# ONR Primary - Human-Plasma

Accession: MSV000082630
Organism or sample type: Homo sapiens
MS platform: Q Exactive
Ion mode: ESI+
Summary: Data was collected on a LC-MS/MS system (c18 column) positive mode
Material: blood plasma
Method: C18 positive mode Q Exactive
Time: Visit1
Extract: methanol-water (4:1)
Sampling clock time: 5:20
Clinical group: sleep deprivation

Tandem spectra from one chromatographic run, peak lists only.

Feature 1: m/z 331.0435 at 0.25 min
56.9652 34
80.9480 100
82.9449 77
96.9217 85
98.9190 34
225.0550 51
243.0652 50
269.0439 36
287.0539 69
305.0648 21

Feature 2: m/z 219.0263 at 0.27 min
62.9821 8
82.9450 100
85.0284 17
86.9929 5
90.9766 25
98.9753 5
116.9860 6
159.0506 39
162.0496 5
177.0609 39

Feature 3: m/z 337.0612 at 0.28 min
132.0031 18
138.0525 8
146.0187 7
175.0452 9
203.0764 15
204.0242 28
217.0558 7
247.0661 7
279.0558 19
337.0614 100

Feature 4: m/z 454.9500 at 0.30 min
80.9480 54
96.9217 15
98.9186 3
162.0494 3
164.9303 3
381.0250 4
396.9905 100
397.9919 6
418.9814 28
454.9473 9

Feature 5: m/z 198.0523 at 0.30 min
80.9479 100
82.9449 47
95.0604 5
137.0684 5
138.0524 24
153.0634 22
155.0787 6
179.0901 4
181.0582 11
198.0527 62

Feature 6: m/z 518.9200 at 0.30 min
80.9478 11
96.9216 5
187.8351 3
403.0074 100
404.0103 5
460.9659 26

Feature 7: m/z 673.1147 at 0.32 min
199.9904 8
203.0761 3
204.0243 7
247.0662 2
279.0558 8
315.0791 68
337.0615 100
338.0640 2
381.0252 32
673.1226 2

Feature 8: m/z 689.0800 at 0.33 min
80.9480 1
164.0281 1
182.0420 2
257.0739 2
315.0791 100
316.0822 2
317.3127 1
337.0582 2
353.0348 15
396.9932 12

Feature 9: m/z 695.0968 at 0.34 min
204.0244 20
269.0484 18
308.0679 5
315.0842 6
337.0605 51
359.0431 100
381.3452 5
399.8362 6
403.0073 18
684.6315 5

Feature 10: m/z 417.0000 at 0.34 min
62.9818 6
80.9479 9
199.9899 34
226.0446 16
247.2734 4
255.0323 5
269.0483 7
323.0215 6
359.0415 7
381.0257 100

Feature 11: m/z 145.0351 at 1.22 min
84.9598 17
97.0077 11
102.9700 4
104.0086 1
118.0650 22
121.9660 1
122.0192 100
123.0224 2
135.0072 1
145.0350 1

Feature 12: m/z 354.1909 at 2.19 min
66.8898 5
105.9684 7
112.9519 7
127.0364 6
132.1510 8
190.1226 75
225.2160 7
295.1157 27
354.1903 100

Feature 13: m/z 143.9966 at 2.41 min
56.9651 2
78.9972 2
84.9597 100
97.0074 22
102.0128 2
102.9702 23
120.0235 48
120.9806 12
121.9664 2
122.0191 69

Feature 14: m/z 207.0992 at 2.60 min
58.9430 4
84.9598 100
102.9701 24
120.9809 6
125.9864 7
137.9106 5
143.9967 29
175.0315 9
207.0995 63

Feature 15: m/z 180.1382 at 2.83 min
56.9652 50
97.9911 28
116.0016 30
116.9721 28
134.0125 28
139.9886 4
155.9754 3
156.9694 5
166.0778 4
180.1379 100

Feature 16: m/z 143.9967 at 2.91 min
56.9652 3
60.9580 3
78.9972 5
84.9597 100
97.0075 26
102.0129 4
102.9701 27
120.0235 63
120.9807 13
122.0191 95

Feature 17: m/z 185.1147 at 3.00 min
68.0920 3
84.9598 62
96.0272 3
102.9701 15
120.9802 4
134.0125 4
143.9966 6
162.0068 4
185.1145 100

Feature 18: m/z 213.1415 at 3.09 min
88.0755 13
90.9032 8
129.0478 24
131.9294 29
143.9342 6
145.0427 20
149.9401 100
194.7944 6
197.1104 7
213.1419 55

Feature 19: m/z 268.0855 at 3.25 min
91.0239 4
95.1074 5
119.1532 5
165.8774 5
189.0427 7
227.0593 45
245.0693 100
263.0786 49

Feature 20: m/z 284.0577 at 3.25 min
81.8774 7
186.1495 10
261.0413 100

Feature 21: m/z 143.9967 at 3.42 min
78.9972 3
79.0180 13
84.9597 95
88.0231 8
97.0076 26
102.9702 23
120.0235 56
120.9806 12
121.9661 5
122.0191 100

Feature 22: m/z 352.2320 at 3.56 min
63.0094 2
149.8109 2
220.7690 2
249.1934 43
292.1990 100
293.2022 8
352.2321 98

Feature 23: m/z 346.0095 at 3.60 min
70.0655 19
72.9373 9
90.9476 9
112.0995 100
114.9350 10
116.9509 6
132.9455 10
157.0060 5
243.0067 5
302.0185 25

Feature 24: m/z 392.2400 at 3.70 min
107.1474 5
242.8211 5
246.1849 46
392.2433 100

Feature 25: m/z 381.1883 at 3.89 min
50.0747 5
52.0157 6
90.0959 5
114.0663 30
280.7723 6
363.2756 12
381.1880 100

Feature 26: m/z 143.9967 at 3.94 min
56.9653 6
79.0180 34
84.9597 85
88.0233 18
97.0076 27
102.9701 19
120.0235 51
120.9806 9
121.9660 9
122.0191 100

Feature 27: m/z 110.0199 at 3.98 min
67.0546 11
72.9374 5
77.9989 5
79.0542 1
81.0701 2
87.0041 100
88.0041 1
96.0093 11

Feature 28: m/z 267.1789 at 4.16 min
83.0216 16
127.8973 1
194.0226 1
207.1469 27
224.0262 1
225.1127 4
249.1128 1
267.1788 100

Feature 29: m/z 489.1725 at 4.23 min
154.9331 9
172.9426 39
190.9533 31
213.9683 7
327.1621 9
345.1755 9
407.1213 8
425.1295 34
443.1403 100
444.1420 13

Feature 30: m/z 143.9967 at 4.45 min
60.9580 6
79.0180 15
84.9597 61
88.0232 14
97.0076 22
102.9702 18
120.0235 31
120.9806 8
121.9662 15
122.0191 100

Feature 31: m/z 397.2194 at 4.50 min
81.0699 5
115.1391 6
397.2201 100

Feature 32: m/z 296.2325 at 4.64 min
84.9597 5
104.0475 3
109.1010 3
114.0660 100
176.9384 4
204.9352 11
232.9282 31
250.9388 15
273.1383 6
296.2333 30

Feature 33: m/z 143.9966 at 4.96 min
62.9294 16
79.0179 25
84.9597 64
88.0231 15
97.0076 22
102.9702 16
103.9556 9
120.0235 34
121.9660 71
122.0191 100

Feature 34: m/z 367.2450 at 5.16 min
59.0081 6
60.9767 6
89.0997 8
182.0594 7
264.9875 11
324.0020 10
342.0223 8
367.2451 100

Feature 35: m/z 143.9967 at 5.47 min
62.9294 14
79.0180 41
84.9597 62
88.0232 31
97.0073 16
102.9702 13
120.0235 25
120.9648 10
121.9660 100
122.0191 98

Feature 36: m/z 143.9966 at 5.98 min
62.9294 18
79.0179 48
84.9597 61
88.0231 27
97.0074 17
102.9702 17
120.0233 23
120.9648 16
121.9660 100
122.0190 92

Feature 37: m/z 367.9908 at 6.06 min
261.8067 28
264.9877 100
324.0016 48
327.1606 32

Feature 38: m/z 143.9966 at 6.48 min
56.9652 9
62.9294 21
79.0180 71
84.9597 41
88.0231 56
102.9703 10
120.0235 13
120.9647 14
121.9661 100
122.0191 37

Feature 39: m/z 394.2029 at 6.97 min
59.0459 6
150.0641 6
211.7744 8
260.7138 7
353.1778 45
371.1880 100
372.1939 12

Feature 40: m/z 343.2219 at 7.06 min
70.0653 7
112.0996 54
150.9924 4
157.0063 5
167.1004 4
183.7962 4
243.0034 3
302.0188 24
335.6665 4
343.2219 100

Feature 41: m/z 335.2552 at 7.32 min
69.0701 9
81.0700 13
95.0855 11
147.9852 7
281.0237 7
319.2987 8
335.2556 100

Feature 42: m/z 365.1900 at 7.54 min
90.9475 3
279.1033 12
281.1198 24
283.1350 5
299.1305 24
301.1452 100
302.1477 3
319.1565 87
320.1609 4
337.1699 5

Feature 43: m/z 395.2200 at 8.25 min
116.9716 40
158.9949 31
173.0104 68
174.9894 64
177.0054 43
187.0262 37
189.0054 92
313.1658 31
331.1774 100
349.1877 61

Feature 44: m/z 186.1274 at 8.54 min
51.0063 2
52.9937 1
88.0216 8
122.9643 16
130.1227 2
145.9803 3
154.9547 3
186.1275 100

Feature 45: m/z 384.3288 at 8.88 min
52.0216 5
60.0808 5
72.0038 5
80.9478 26
92.0524 7
123.9562 6
130.0988 6
187.0068 6
268.2731 6
384.3290 100

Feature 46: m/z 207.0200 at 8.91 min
80.9479 3
113.9638 5
115.9640 100
116.9723 7
131.9738 1
133.9745 42
156.9904 4
165.9907 7
184.0013 10
190.0980 1

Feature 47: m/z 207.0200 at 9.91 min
115.9640 100
116.9723 7
133.9745 43
142.9752 1
156.9908 4
165.9910 9
184.0013 12

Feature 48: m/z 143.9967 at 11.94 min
56.9652 16
62.9294 17
79.0180 100
84.9597 68
88.0231 68
102.9702 19
120.0234 13
120.9648 40
121.9660 95
122.0191 55

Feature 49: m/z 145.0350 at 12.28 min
62.9294 4
84.9597 11
97.0075 11
102.9701 2
103.9555 2
104.0083 2
121.9660 21
122.0191 100
123.0224 2
126.9558 2
